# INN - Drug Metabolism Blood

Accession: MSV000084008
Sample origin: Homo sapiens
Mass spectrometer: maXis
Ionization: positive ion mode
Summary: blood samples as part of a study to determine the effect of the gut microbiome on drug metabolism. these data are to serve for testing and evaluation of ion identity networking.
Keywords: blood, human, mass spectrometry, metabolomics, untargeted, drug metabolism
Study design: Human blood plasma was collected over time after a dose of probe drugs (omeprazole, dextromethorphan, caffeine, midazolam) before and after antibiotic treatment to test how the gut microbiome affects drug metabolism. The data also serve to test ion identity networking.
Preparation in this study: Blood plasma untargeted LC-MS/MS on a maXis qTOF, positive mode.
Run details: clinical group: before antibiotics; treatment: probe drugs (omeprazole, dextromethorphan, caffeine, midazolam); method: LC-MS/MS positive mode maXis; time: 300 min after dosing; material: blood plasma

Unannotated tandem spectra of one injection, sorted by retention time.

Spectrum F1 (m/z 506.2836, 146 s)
mz        I
506.279   1.00
501.515   0.36
488.328   0.29
467.215   0.23
459.233   0.71
450.258   0.47
404.855   0.25
288.202   0.37
229.017   0.22
219.052   0.28
177.106   0.32
175.068   0.40
150.011   0.32
130.065   0.24

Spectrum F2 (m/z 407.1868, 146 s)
mz        I
407.184   1.00
393.725   0.08
349.179   0.25
348.319   0.09
271.868   0.13
212.975   0.13
188.918   0.08

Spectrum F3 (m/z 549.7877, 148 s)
mz        I
549.790   1.00
438.030   0.05
424.908   0.05
357.140   0.05
324.144   0.11
313.188   0.06
308.983   0.05
306.127   0.07
296.150   0.21
293.132   0.05
254.145   0.05
216.102   0.06
159.091   0.16
110.071   0.17

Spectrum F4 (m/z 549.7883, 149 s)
mz        I
549.787   1.00
544.223   0.04
508.815   0.04
476.243   0.05
464.929   0.07
326.978   0.04
316.000   0.05
314.997   0.07
299.105   0.04
296.150   0.09
252.034   0.05
217.105   0.06
175.114   0.08
83.062    0.04

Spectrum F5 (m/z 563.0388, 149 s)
mz        I
479.060   0.06
464.015   0.09
345.008   0.08
330.970   0.07
316.007   0.06
314.991   0.15
311.022   0.07
297.001   0.06
295.001   0.15
294.008   0.21
293.013   1.00
284.988   0.06
247.980   0.06
232.998   0.06

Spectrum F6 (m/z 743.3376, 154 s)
mz        I
743.343   1.00
739.004   0.28
697.119   0.25
680.828   0.22
680.366   0.27
651.840   0.31
649.301   0.22
644.014   0.37
484.138   0.21
435.178   0.26
378.852   0.23
343.000   0.21
337.152   0.26
285.161   0.24

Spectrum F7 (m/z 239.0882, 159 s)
mz        I
239.086   1.00
220.094   0.10
193.105   0.05
184.950   0.06
163.077   0.10

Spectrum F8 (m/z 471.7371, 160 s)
mz        I
453.187   0.27
435.164   0.28
392.195   0.30
386.192   0.30
374.862   0.45
325.139   0.29
308.155   0.26
296.140   0.63
283.128   0.32
252.900   0.33
205.043   0.39
132.101   1.00
86.097    0.96
83.018    0.38

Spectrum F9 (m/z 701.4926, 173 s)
mz        I
701.500   0.26
645.014   0.11
644.012   1.00
643.937   0.07
600.879   0.04

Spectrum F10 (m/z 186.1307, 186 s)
mz        I
186.130   0.22
183.016   0.13
181.961   0.09
181.124   0.21
164.114   0.06
163.115   1.00
162.997   0.07
145.929   0.08
143.120   0.13
135.015   0.11
127.098   0.17
101.986   0.10

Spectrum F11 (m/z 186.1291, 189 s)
mz        I
181.123   0.13
164.112   0.19
163.115   1.00
145.102   0.45
144.993   0.10
143.988   0.10
143.020   0.11
128.101   0.13
127.092   0.09
107.055   0.24
95.016    0.10
84.959    0.12
80.945    0.14
79.021    0.12

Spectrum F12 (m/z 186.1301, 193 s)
mz        I
186.131   0.18
181.122   0.19
163.116   1.00
163.001   0.12
162.972   0.05
146.106   0.07
145.105   0.08
144.992   0.08
127.091   0.26
75.025    0.08

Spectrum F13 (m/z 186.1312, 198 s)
mz        I
181.124   0.32
165.034   0.17
164.116   0.30
163.116   1.00
152.009   0.07
145.100   0.16
144.993   0.08
127.093   0.55
127.064   0.05
99.968    0.08
77.006    0.10
75.028    0.09

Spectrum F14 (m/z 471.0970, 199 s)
mz        I
447.801   0.09
425.142   0.11
424.138   0.12
413.145   0.12
354.150   0.10
353.263   0.10
325.952   0.09
307.099   0.10
271.199   0.10
200.879   0.12
164.921   1.00
156.065   0.13
142.937   0.37
117.999   0.11

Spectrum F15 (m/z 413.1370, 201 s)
mz        I
411.196   0.08
373.848   0.10
355.221   0.08
351.845   0.08
347.068   0.07
335.113   0.10
307.012   0.10
268.098   0.10
253.192   0.10
197.130   0.11
171.111   0.11
160.950   0.11
142.939   1.00
139.071   0.07

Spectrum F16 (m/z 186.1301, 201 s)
mz        I
186.130   0.18
181.126   0.29
181.014   0.08
164.114   0.15
163.114   1.00
162.066   0.10
145.106   0.32
127.093   0.38
121.064   0.08
101.037   0.08
84.958    0.09
78.881    0.08
77.004    0.08
75.027    0.11

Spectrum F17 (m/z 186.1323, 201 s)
mz        I
186.128   0.30
182.138   0.07
181.124   0.21
165.124   0.08
163.114   1.00
163.000   0.07
145.105   0.21
144.994   0.06
144.968   0.07
127.094   0.27
100.062   0.07
93.037    0.06
90.041    0.06
77.005    0.12

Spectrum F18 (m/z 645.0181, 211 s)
mz        I
645.023   1.00
602.091   0.47
586.029   0.59
558.716   0.38
541.993   0.43
537.423   0.47
531.010   0.46
518.978   0.37
515.244   0.39
514.770   0.77
504.254   0.44
488.270   0.38
458.944   0.46
82.942    0.46

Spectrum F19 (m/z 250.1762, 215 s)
mz        I
250.179   1.00
164.980   0.04
129.969   0.04
110.099   0.05
90.978    0.03
80.949    0.05

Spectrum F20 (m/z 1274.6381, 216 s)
mz        I
1274.629  1.00
1272.669  0.35
1271.341  0.44
1270.706  0.54
1254.043  0.46
1241.755  0.38
1241.078  0.33
1203.920  0.35
1198.241  0.37
853.675   0.31
512.939   0.36
502.209   0.36
315.176   0.60
250.176   0.34

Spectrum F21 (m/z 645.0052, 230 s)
mz        I
618.180   0.91
601.038   0.58
539.733   0.73
529.232   0.56
526.004   0.64
483.150   0.53
437.041   0.53
416.681   0.60
413.976   0.67
395.011   0.67
388.982   0.67
339.233   1.00
338.763   0.78
250.798   0.64

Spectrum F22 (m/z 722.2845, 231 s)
mz        I
706.308   0.13
705.274   0.16
704.280   0.27
618.862   0.09
603.182   0.09
558.998   0.09
544.995   0.10
419.144   0.18
418.141   0.73
327.158   0.14
300.141   0.26
299.137   1.00
287.137   0.31
146.058   0.08

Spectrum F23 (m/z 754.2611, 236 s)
mz        I
713.024   0.12
622.430   0.13
585.260   0.16
584.266   0.75
583.534   0.15
450.120   0.12
302.162   0.13
300.148   0.22
299.138   1.00
287.131   0.19
286.136   0.23
286.075   0.15
285.132   0.13
136.043   0.13

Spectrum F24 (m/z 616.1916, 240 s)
mz        I
616.183   1.00
558.010   0.38
540.003   0.45
539.771   0.40
497.974   0.40
477.984   0.46
437.186   0.38
329.952   0.60
254.924   0.35
227.930   0.34
205.028   0.33
177.929   0.37
135.116   0.37
85.983    0.58

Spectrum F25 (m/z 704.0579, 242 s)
mz        I
650.954   0.07
646.011   0.15
645.058   0.12
645.018   0.15
644.014   1.00
616.994   0.13
550.029   0.10
542.242   0.09
438.205   0.08
437.190   0.16
418.134   0.09
300.136   0.10
299.139   0.29
218.112   0.09

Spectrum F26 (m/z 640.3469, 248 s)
mz        I
640.355   1.00
604.341   0.47
568.313   0.36
541.067   0.39
524.807   0.37
479.296   0.58
465.328   0.39
412.212   0.39
402.863   0.36
398.035   0.37
337.266   0.77
316.033   0.40
134.061   0.38
122.062   0.43

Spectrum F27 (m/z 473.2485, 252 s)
mz        I
473.255   1.00
430.179   0.08
398.891   0.07
337.271   0.07
315.222   0.07
297.213   0.07
214.126   0.07
206.972   0.09
199.019   0.19
181.018   0.07
177.966   0.07
138.008   0.09
121.099   0.09
118.918   0.06

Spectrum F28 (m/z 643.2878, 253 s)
mz        I
643.284   1.00
641.266   0.18
640.978   0.15
522.267   0.17
463.209   0.18
442.908   0.13
392.305   0.14
364.887   0.18
305.241   0.12
283.026   0.21
203.049   0.28
195.006   0.25
143.087   0.15
122.904   0.13

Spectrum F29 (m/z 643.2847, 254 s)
mz        I
643.288   1.00
641.319   0.27
625.284   0.27
542.785   0.21
522.252   0.26
521.791   0.28
501.072   0.22
463.227   0.38
401.258   0.19
321.233   0.20
289.238   0.23
171.118   0.23
168.107   0.25
167.981   0.22

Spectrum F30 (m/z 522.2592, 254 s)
mz        I
522.260   0.52
520.344   0.20
508.281   0.20
503.192   0.11
482.238   0.11
481.231   1.00
478.293   0.10
463.223   0.10
462.209   0.16
461.205   0.36
385.273   0.57
383.258   0.14
354.280   0.10
147.080   0.12

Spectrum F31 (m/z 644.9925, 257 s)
mz        I
643.303   0.71
643.126   0.63
586.765   1.00
546.858   0.94
538.856   0.94
523.063   0.94
507.910   0.86
496.975   0.86
399.828   0.80
388.809   0.97
387.281   0.69
385.275   0.63
341.286   0.71
311.165   0.71

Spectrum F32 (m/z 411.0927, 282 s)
mz        I
411.093   1.00
409.500   0.07
373.244   0.06
371.165   0.07
359.290   0.11
353.285   0.09
307.877   0.10
301.073   0.07
198.856   0.06
191.128   0.08
143.072   0.10
123.852   0.07

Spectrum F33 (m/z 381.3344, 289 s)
mz        I
381.333   1.00
379.284   0.07
363.323   0.07
362.305   0.10
344.227   0.11
343.217   0.10
343.188   0.12
321.238   0.27
318.952   0.08
297.902   0.09
260.933   0.06
210.853   0.11
167.067   0.12
80.945    0.07

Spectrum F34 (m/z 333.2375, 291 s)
mz        I
333.238   1.00
331.226   0.14
275.190   0.12
273.180   0.14
256.930   0.20
240.270   0.40
142.111   0.25
91.056    0.32

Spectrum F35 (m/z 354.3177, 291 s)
mz        I
354.317   0.33
331.302   1.00
314.291   0.15
313.289   0.18
313.131   0.09
296.287   0.09
149.098   0.19
141.111   0.09
129.068   0.12
119.068   0.09
113.080   0.11
111.111   0.10
77.008    0.14
75.028    0.13

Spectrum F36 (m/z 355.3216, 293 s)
mz        I
355.317   0.11
336.163   0.09
332.309   0.15
331.306   1.00
315.287   0.14
314.289   0.16
313.293   0.41
219.182   0.10
147.083   0.14
139.116   0.13
117.073   0.12
115.082   0.08
113.077   0.14
97.103    0.08

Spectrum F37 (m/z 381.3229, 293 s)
mz        I
379.375   0.59
366.326   0.79
346.242   0.82
345.227   1.00
343.220   0.79
324.319   0.65
317.200   0.85
272.973   0.97
266.997   0.82
195.101   0.94
190.849   0.68
145.043   0.88

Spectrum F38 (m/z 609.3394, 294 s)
mz        I
609.337   1.00
607.248   0.08
590.445   0.09
579.266   0.11
571.275   0.09
566.976   0.07
491.079   0.07
467.188   0.07
432.219   0.11
384.188   0.11
268.843   0.10
135.005   0.09
126.022   0.07
86.094    0.10

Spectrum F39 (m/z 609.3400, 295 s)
mz        I
609.344   1.00
607.224   0.06
606.431   0.11
572.338   0.07
463.392   0.06
395.158   0.07
387.153   0.05
367.220   0.05
349.271   0.07
325.157   0.05
321.242   0.07
281.250   0.11
267.869   0.07
158.961   0.06

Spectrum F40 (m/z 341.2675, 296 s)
mz        I
341.266   1.00
325.257   0.11
318.878   0.06
307.263   0.07
298.273   0.06
283.145   0.08
281.245   0.09
280.259   0.08
243.908   0.12
225.903   0.10
190.849   0.08
161.985   0.06

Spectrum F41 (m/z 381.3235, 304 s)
mz        I
381.327   1.00
373.969   0.05
366.320   0.09
363.314   0.08
359.336   0.06
352.293   0.06
343.222   0.06
340.744   0.08
315.111   0.06
293.907   0.05
243.852   0.05
189.004   0.08
125.035   0.06
119.083   0.07

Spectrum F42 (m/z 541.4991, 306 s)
mz        I
541.494   1.00
524.887   0.12
524.512   0.12
524.404   0.11
486.107   0.24
485.125   0.25
463.176   0.12
426.815   0.11
406.302   0.11
404.280   0.11
334.236   0.11
222.963   0.10
195.000   0.12
117.075   0.10

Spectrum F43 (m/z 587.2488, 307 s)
mz        I
585.593   0.23
584.260   0.25
553.261   0.32
551.332   0.25
533.395   0.31
452.311   0.24
371.299   0.25
301.125   0.24
299.136   1.00
293.252   0.37
211.122   0.26
200.855   0.37
178.010   0.21
132.983   0.42

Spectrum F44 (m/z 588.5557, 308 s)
mz        I
588.547   1.00
585.438   0.13
585.260   0.13
551.319   0.12
545.310   0.14
530.604   0.14
459.333   0.14
365.211   0.11
301.115   0.18
298.845   0.14
293.212   0.11
177.117   0.12
135.117   0.17
116.087   0.11

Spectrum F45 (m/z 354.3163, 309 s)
mz        I
354.319   1.00
349.313   0.21
332.307   0.82
331.300   1.00
313.296   0.58
295.278   0.21
257.229   0.11
247.230   0.11
165.088   0.11
131.087   0.34
127.090   0.15
101.040   0.16
99.060    0.20
77.005    0.16

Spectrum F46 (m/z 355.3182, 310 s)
mz        I
353.267   0.11
349.317   0.18
338.339   0.17
332.306   0.30
331.305   1.00
314.296   0.13
313.293   0.15
307.892   0.09
184.173   0.11
147.082   0.15
121.065   0.12
117.074   0.09
113.078   0.09
99.063    0.17

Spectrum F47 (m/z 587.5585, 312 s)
mz        I
585.423   0.81
585.356   0.60
584.565   0.60
558.016   0.71
449.297   0.88
402.758   0.81
311.294   0.81
290.156   0.60
259.194   0.62
247.179   0.57
213.038   0.76
210.170   0.64
140.112   0.67
136.050   1.00

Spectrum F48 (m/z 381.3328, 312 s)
mz        I
381.330   1.00
363.333   0.04
354.864   0.05
351.195   0.04
335.141   0.04
300.790   0.05
295.154   0.06
243.097   0.06
236.026   0.09
210.932   0.05
208.990   0.07
193.086   0.06
127.032   0.11
121.063   0.07

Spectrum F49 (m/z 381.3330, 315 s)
mz        I
381.332   1.00
379.343   0.07
365.295   0.06
364.318   0.07
344.225   0.06
339.196   0.09
315.062   0.05
271.147   0.12
254.893   0.06
211.961   0.06
176.082   0.10
139.997   0.08
137.051   0.11
111.040   0.08

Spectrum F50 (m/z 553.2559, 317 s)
mz        I
553.256   1.00
551.635   0.20
551.313   0.09
550.628   0.84
549.609   0.09
506.432   0.13
337.165   0.09
321.283   0.14
311.216   0.10
307.186   0.09
265.159   0.09
259.127   0.11
239.167   0.11
124.081   0.11

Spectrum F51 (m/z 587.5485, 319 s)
mz        I
587.546   1.00
585.436   0.06
477.378   0.06
442.318   0.06
383.274   0.08
357.894   0.06
353.283   0.07
352.930   0.07
343.149   0.06
227.029   0.07
205.922   0.07
150.108   0.07
138.057   0.05
132.973   0.05

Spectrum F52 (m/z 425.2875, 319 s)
mz        I
425.286   1.00
423.277   0.05
419.136   0.04
406.385   0.05
387.327   0.04
381.319   0.06
379.213   0.06
312.771   0.05
308.248   0.06
265.271   0.06
258.885   0.07
233.154   0.08
223.088   0.04
147.113   0.06

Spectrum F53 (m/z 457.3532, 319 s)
mz        I
457.352   1.00
451.071   0.15
442.338   0.10
437.377   0.11
427.723   0.10
420.370   0.12
419.342   0.09
412.800   0.11
403.354   0.13
389.892   0.09
307.254   0.11
306.974   0.09
196.867   0.10
183.098   0.11

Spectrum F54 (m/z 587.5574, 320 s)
mz        I
587.549   1.00
585.265   0.06
562.842   0.05
495.691   0.05
441.338   0.05
361.237   0.06
337.232   0.05
314.787   0.05
309.158   0.05
297.207   0.06
265.211   0.06
233.889   0.07
226.171   0.04
155.069   0.05

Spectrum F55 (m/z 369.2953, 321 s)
mz        I
369.300   1.00
367.376   0.14
367.327   0.06
359.780   0.06
351.335   0.05
331.267   0.06
324.006   0.07
309.320   0.06
275.277   0.06
234.896   0.07
196.866   0.06
137.018   0.06
105.025   0.07
82.945    0.06

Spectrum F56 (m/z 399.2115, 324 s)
mz        I
399.209   1.00
397.316   0.07
397.205   0.08
381.310   0.12
380.171   0.10
359.781   0.10
345.428   0.05
344.239   0.05
317.254   0.06
311.285   0.05
274.194   0.09
271.136   0.09
243.073   0.20

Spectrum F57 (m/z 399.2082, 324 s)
mz        I
399.213   1.00
384.323   0.07
381.312   0.09
379.317   0.16
378.274   0.11
367.066   0.08
361.246   0.07
349.681   0.08
334.058   0.10
331.297   0.08
210.890   0.08
198.851   0.08
167.019   0.08
149.131   0.07

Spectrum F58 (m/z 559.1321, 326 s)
mz        I
559.131   1.00
557.321   0.03
544.649   0.03
513.248   0.03
373.103   0.06
373.071   0.03
348.785   0.03
342.772   0.03
301.208   0.06
283.182   0.06
281.176   0.03
281.046   0.03
227.033   0.04
225.058   0.03

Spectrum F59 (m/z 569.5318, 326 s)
mz        I
569.533   1.00
567.408   0.03
567.372   0.03
567.330   0.02
566.575   0.03
552.525   0.04
525.310   0.03
513.400   0.02
331.323   0.03
311.305   0.03
310.312   0.05
282.284   0.02
281.292   0.02
212.071   0.03

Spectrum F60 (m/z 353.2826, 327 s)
mz        I
349.316   0.16
332.655   0.12
332.302   0.16
331.305   1.00
331.177   0.12
314.295   0.18
313.292   0.32
313.170   0.11
149.097   0.09
131.087   0.20
117.073   0.17
103.056   0.10
99.059    0.10
95.018    0.22
